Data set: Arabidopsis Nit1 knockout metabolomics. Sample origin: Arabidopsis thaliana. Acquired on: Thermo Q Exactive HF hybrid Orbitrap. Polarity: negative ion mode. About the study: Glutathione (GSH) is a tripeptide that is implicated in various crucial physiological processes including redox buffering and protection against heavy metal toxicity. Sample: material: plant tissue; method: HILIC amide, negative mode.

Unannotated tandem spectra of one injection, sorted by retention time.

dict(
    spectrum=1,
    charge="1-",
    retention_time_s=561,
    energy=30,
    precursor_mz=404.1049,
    masses=[61.9870],
    heights=[100]
)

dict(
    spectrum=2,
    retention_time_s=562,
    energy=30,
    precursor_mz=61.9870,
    masses=[61.9870],
    heights=[100]
)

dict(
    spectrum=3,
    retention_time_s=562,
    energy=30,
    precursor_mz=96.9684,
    masses=[78.9578,96.9685],
    heights=[100,15]
)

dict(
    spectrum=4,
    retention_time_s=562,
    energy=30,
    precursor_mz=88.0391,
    masses=[71.2863,75.5862,82.0296,84.9211,88.0392],
    heights=[3,3,4,3,100]
)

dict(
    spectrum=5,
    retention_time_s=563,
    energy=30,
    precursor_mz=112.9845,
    masses=[60.7240,95.6320],
    heights=[100,88]
)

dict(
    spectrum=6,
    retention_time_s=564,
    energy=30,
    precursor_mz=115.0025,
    masses=[71.0125,115.0025],
    heights=[100,15]
)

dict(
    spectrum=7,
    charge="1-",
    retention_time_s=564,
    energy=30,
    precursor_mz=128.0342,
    masses=[56.3091,82.0289,82.2786,97.5810,128.0343],
    heights=[2,3,2,2,100]
)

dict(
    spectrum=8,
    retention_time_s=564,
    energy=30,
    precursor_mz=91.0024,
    masses=[67.3388,71.4440,76.5847,82.6331],
    heights=[89,100,91,94]
)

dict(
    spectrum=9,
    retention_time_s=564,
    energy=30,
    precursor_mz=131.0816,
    masses=[83.0601,88.0394,131.0816],
    heights=[1,7,100]
)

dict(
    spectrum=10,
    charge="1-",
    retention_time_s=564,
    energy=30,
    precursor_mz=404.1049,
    masses=[61.9870],
    heights=[100]
)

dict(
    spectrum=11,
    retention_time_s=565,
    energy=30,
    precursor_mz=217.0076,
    masses=[61.9871,88.0393,115.0024,132.0292],
    heights=[9,11,5,100]
)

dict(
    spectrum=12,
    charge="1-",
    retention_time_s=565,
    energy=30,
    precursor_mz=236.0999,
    masses=[61.9870],
    heights=[100]
)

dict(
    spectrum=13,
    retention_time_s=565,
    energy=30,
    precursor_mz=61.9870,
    masses=[61.9870],
    heights=[100]
)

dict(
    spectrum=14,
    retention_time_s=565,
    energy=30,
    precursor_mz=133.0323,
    masses=[71.0126,72.9918,89.0230,115.0026],
    heights=[56,14,7,100]
)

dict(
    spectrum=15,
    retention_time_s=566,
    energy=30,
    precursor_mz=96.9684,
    masses=[78.9578,96.9685],
    heights=[100,15]
)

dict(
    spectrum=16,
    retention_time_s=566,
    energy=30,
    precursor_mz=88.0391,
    masses=[56.8695,68.4001,88.0391],
    heights=[5,5,100]
)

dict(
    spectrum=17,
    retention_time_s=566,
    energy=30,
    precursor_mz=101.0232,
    masses=[59.0127,73.0284,84.0217,101.0232],
    heights=[30,100,18,67]
)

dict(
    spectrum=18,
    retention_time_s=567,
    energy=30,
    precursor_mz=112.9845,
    masses=[70.8058,71.9063],
    heights=[84,100]
)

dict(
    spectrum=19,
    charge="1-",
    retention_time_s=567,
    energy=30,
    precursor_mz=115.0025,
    masses=[71.0125,115.0027],
    heights=[100,11]
)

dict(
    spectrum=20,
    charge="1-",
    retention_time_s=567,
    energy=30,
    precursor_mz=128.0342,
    masses=[73.6080,82.0287,118.2611,128.0342],
    heights=[2,3,2,100]
)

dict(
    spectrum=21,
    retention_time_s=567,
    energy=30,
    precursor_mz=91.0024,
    masses=[51.3859,51.5508,52.0424,77.5891],
    heights=[93,89,81,100]
)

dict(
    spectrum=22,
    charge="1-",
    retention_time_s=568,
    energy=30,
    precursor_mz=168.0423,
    masses=[78.9578,168.0426],
    heights=[100,8]
)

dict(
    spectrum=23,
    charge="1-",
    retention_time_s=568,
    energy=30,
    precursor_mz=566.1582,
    masses=[61.9870],
    heights=[100]
)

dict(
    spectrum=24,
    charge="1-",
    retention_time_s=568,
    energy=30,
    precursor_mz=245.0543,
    masses=[61.9870],
    heights=[100]
)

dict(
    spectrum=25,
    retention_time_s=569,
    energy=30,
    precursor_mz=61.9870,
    masses=[61.9870],
    heights=[100]
)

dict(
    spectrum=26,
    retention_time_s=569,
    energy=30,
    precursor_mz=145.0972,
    masses=[50.8912,55.4368,145.0973],
    heights=[1,2,100]
)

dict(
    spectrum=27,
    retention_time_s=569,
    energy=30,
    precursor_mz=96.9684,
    masses=[78.9578,96.9684],
    heights=[100,15]
)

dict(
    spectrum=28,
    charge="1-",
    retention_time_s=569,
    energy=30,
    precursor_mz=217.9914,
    masses=[71.0128,115.0026,133.0132,146.0453],
    heights=[4,19,100,4]
)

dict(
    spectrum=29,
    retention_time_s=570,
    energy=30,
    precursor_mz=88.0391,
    masses=[51.8679,56.0198,57.8438,76.5327,88.0393],
    heights=[5,5,5,6,100]
)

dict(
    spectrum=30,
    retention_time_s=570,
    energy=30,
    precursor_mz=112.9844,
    masses=[51.8999,62.2498,66.9625,72.7981,81.7991,83.3239,86.7628],
    heights=[88,82,100,83,95,85,88]
)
